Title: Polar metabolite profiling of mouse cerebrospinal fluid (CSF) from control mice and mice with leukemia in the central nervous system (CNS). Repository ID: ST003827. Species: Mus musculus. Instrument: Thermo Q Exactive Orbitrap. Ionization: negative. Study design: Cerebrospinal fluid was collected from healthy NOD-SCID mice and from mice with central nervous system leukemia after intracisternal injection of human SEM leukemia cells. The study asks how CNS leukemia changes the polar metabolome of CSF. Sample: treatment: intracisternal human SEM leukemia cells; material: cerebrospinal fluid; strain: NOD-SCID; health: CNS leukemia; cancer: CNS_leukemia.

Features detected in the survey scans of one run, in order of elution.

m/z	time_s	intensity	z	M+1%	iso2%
178.985	176	1.2e6	-	-	-
101.061	176	1.0e6	-	-	-
151.989	176	8.1e5	-	-	-
194.997	176	7.3e5	-	-	-
335.041	176	7.1e5	-	-	-
76.987	176	6.7e5	-	-	-
508.013	176	6.3e5	-	-	-
144.030	176	6.1e5	-	-	-
165.056	176	5.6e5	-	-	-
210.956	176	5.3e5	-	-	-
186.041	176	5.2e5	-	-	-
302.986	177	3.6e6	1	8	16
125.036	178	4.5e6	-	-	-
122.995	178	1.7e6	-	-	-
138.002	178	1.7e6	-	-	-
179.046	178	1.5e6	-	-	-
449.970	178	1.2e6	-	-	-
98.025	178	1.1e6	-	-	-
468.954	178	1.1e6	-	-	-
188.986	178	9.7e5	-	-	-
118.997	178	7.9e5	-	-	-
483.036	178	7.5e5	-	-	-
123.009	178	6.5e5	-	-	-
89.007	178	5.6e5	-	-	-
132.979	178	5.3e5	-	-	-
141.019	179	2.4e6	-	-	-
241.036	179	2.0e6	-	-	-
209.009	179	1.5e6	-	-	-
223.036	179	1.1e6	-	-	-
116.035	179	9.4e5	-	-	-
149.000	179	8.2e5	-	-	-
219.078	179	7.7e5	-	-	-
232.988	179	7.3e5	-	-	-
133.994	179	7.1e5	-	-	-
118.005	179	4.9e5	-	-	-
247.073	179	4.9e5	-	-	-
123.056	181	5.2e6	-	-	-
99.009	181	4.0e6	-	-	-
122.003	181	2.1e6	-	-	-
742.956	181	1.8e6	-	-	-
465.073	181	1.7e6	-	-	-
143.035	181	1.0e6	-	-	-
239.020	181	5.2e5	-	-	-
178.981	181	5.2e5	-	-	-
447.004	181	5.2e5	-	-	-
192.012	181	5.0e5	-	-	-
213.040	181	5.0e5	-	-	-
327.036	181	4.9e5	-	-	-
209.003	182	3.1e6	-	-	-
136.994	182	2.6e6	-	-	-
179.992	182	1.2e6	-	-	-
194.046	182	1.1e6	-	-	-
229.036	182	8.8e5	-	-	-
346.981	182	7.5e5	1	18	-
148.988	182	6.6e5	-	-	-
174.077	182	6.3e5	-	-	-
225.052	182	5.7e5	-	-	-
124.060	182	5.2e5	-	-	-
212.057	182	4.8e5	-	-	-
241.083	184	3.0e6	1	10	-
348.978	184	1.3e6	-	-	-
228.023	184	1.3e6	-	-	-
166.051	184	1.1e6	-	-	-
563.020	184	9.4e5	-	-	-
265.035	184	6.9e5	-	-	-
123.010	184	6.9e5	-	-	-
743.960	184	6.4e5	-	-	-
407.002	186	4.2e6	1	19	-
385.072	186	1.2e6	-	-	-
165.019	186	8.3e5	-	-	-
195.041	186	7.7e5	-	-	-
349.480	186	5.8e5	-	-	-
453.025	186	5.8e5	-	-	-
169.025	186	5.3e5	-	-	-
370.973	187	7.8e5	-	-	-
397.948	187	2.9e6	-	-	-
339.029	187	2.2e6	-	-	-
366.970	187	1.6e6	-	-	-
315.036	187	1.2e6	-	-	-
442.933	187	1.2e6	1	16	-
182.046	187	9.1e5	-	-	-
347.968	187	8.6e5	-	-	-
211.025	187	7.2e5	-	-	-
307.068	187	6.3e5	-	-	-
399.058	187	5.8e5	-	-	-
535.078	189	5.5e5	-	-	-
105.936	189	5.1e5	-	-	-
415.007	190	1.6e6	-	-	-
155.000	190	6.7e5	-	-	-
270.062	190	6.1e5	-	-	-
424.958	190	5.8e5	-	-	-
534.995	191	1.1e6	-	-	-
128.035	192	2.9e6	-	-	-
139.051	192	9.1e5	-	-	-
166.985	192	5.0e5	-	-	-
123.902	194	1.3e6	-	-	-
178.984	194	1.2e6	-	-	-
110.025	194	1.1e6	-	-	-
154.051	194	9.1e5	-	-	-
108.004	194	6.0e5	-	-	-
